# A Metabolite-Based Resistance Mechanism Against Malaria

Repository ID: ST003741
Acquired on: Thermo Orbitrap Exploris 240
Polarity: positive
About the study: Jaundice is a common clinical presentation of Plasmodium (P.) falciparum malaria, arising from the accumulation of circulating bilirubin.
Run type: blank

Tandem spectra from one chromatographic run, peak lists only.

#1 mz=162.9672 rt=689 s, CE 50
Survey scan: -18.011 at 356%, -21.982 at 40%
64.447 ... 100, 85.489 ... 88, 90.369 ... 85

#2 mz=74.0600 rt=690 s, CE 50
46.065 ... 100, 74.060 ... 7

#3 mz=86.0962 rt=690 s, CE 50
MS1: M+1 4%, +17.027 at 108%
65.775 ... 29, 86.097 ... 100

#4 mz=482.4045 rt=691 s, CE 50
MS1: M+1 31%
131.249 ... 90, 182.306 ... 100

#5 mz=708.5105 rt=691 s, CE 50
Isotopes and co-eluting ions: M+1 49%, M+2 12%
169.133 ... 91, 306.321 ... 95, 322.116 ... 88, 551.328 ... 100

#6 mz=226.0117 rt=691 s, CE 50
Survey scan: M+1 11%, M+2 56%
86.661 ... 88, 105.689 ... 84, 220.630 ... 100

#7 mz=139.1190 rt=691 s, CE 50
70.065 ... 4, 92.110 ... 13, 97.076 ... 7, 98.096 ... 6, 111.092 ... 6, 121.040 ... 8, 131.170 ... 4, 139.123 ... 100

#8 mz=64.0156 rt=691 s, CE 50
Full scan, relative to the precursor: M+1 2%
48.357 ... 100

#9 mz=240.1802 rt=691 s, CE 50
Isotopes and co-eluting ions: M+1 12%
62.051 ... 94, 93.708 ... 100, 104.371 ... 86, 109.687 ... 88, 154.990 ... 89, 165.687 ... 86, 167.010 ... 88, 196.747 ... 94

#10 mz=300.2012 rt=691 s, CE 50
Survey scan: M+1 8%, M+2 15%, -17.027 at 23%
56.263 ... 91, 63.803 ... 82, 67.074 ... 85, 71.566 ... 91, 74.871 ... 92, 86.602 ... 96, 95.134 ... 89, 130.762 ... 87, 215.082 ... 100, 230.250 ... 83

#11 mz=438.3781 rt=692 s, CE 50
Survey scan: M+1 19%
54.599 ... 76, 67.741 ... 83, 94.652 ... 94, 108.832 ... 99, 173.047 ... 100, 186.877 ... 81, 214.323 ... 80

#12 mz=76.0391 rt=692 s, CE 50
56.955 ... 51, 58.607 ... 51, 61.638 ... 53, 64.097 ... 60, 64.502 ... 50, 65.844 ... 47, 71.117 ... 60, 72.189 ... 63, 76.039 ... 100

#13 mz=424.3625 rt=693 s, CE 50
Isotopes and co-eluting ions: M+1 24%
52.313 ... 91, 57.527 ... 96, 77.329 ... 90, 374.771 ... 100

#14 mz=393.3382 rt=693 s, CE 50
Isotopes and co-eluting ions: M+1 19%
101.801 ... 36, 129.367 ... 34, 146.746 ... 31, 227.069 ... 34, 322.255 ... 100

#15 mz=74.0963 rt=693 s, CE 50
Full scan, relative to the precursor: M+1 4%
46.065 ... 11, 74.096 ... 100

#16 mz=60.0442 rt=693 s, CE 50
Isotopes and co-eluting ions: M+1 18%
42.034 ... 2, 43.018 ... 36, 60.044 ... 100

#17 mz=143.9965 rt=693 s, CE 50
66.010 ... 30, 72.081 ... 100, 89.562 ... 21

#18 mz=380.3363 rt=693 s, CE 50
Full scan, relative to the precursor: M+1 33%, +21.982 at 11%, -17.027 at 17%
50.601 ... 92, 55.813 ... 100, 113.160 ... 78, 133.648 ... 89, 155.785 ... 80, 187.735 ... 91

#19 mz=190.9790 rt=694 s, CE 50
51.733 ... 89, 105.963 ... 100, 122.897 ... 91

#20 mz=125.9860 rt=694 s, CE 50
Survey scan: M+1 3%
84.960 ... 100, 116.443 ... 76

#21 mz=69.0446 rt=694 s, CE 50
64.022 ... 12, 69.045 ... 100

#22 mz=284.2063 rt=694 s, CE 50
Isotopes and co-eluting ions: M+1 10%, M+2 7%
52.195 ... 79, 94.103 ... 79, 126.267 ... 84, 186.651 ... 100

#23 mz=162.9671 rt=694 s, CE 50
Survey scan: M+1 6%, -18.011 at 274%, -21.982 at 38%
54.456 ... 93, 64.907 ... 100, 76.615 ... 100, 134.967 ... 89

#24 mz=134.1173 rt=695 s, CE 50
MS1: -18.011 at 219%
72.081 ... 100

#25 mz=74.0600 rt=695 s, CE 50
46.065 ... 100, 74.060 ... 6

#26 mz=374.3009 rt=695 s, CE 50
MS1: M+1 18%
90.263 ... 100, 125.684 ... 86, 163.501 ... 90, 239.160 ... 88, 305.755 ... 87

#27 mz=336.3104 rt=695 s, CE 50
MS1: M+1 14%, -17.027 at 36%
67.753 ... 83, 125.126 ... 68, 143.837 ... 77, 220.284 ... 100, 328.761 ... 69

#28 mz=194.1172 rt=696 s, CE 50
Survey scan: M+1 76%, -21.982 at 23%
58.065 ... 35, 90.075 ... 9, 107.049 ... 17, 135.044 ... 100, 194.117 ... 92

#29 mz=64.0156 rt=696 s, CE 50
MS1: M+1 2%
51.177 ... 100, 54.773 ... 100

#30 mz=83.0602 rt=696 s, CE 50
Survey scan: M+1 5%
42.034 ... 100, 83.060 ... 32

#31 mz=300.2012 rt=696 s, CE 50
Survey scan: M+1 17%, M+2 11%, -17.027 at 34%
64.317 ... 88, 80.670 ... 100, 111.378 ... 83, 113.679 ... 89, 149.400 ... 85

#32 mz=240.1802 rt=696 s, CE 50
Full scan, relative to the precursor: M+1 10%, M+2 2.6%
54.737 ... 87, 68.011 ... 89, 101.234 ... 100, 209.751 ... 96

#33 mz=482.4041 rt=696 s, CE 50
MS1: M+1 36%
53.906 ... 89, 81.433 ... 82, 94.565 ... 98, 97.556 ... 91, 108.841 ... 87, 113.362 ... 82, 114.247 ... 80, 168.112 ... 97, 196.387 ... 100, 228.416 ... 87

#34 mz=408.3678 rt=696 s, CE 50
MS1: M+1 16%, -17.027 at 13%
128.832 ... 85, 139.958 ... 87, 149.015 ... 93, 266.782 ... 100

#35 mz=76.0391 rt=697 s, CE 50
45.537 ... 54, 65.547 ... 55, 76.039 ... 100

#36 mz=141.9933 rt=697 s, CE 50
58.065 ... 76, 118.968 ... 100, 121.865 ... 75

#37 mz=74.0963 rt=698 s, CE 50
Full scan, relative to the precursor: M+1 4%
46.065 ... 10, 74.096 ... 100

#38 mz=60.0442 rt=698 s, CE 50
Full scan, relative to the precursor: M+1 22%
42.034 ... 2, 43.018 ... 37, 60.044 ... 100

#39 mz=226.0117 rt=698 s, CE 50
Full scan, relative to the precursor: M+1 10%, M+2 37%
51.399 ... 87, 113.599 ... 100, 137.898 ... 88

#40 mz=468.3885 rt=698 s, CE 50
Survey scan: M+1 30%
58.089 ... 82, 306.143 ... 84, 439.165 ... 87, 445.177 ... 100
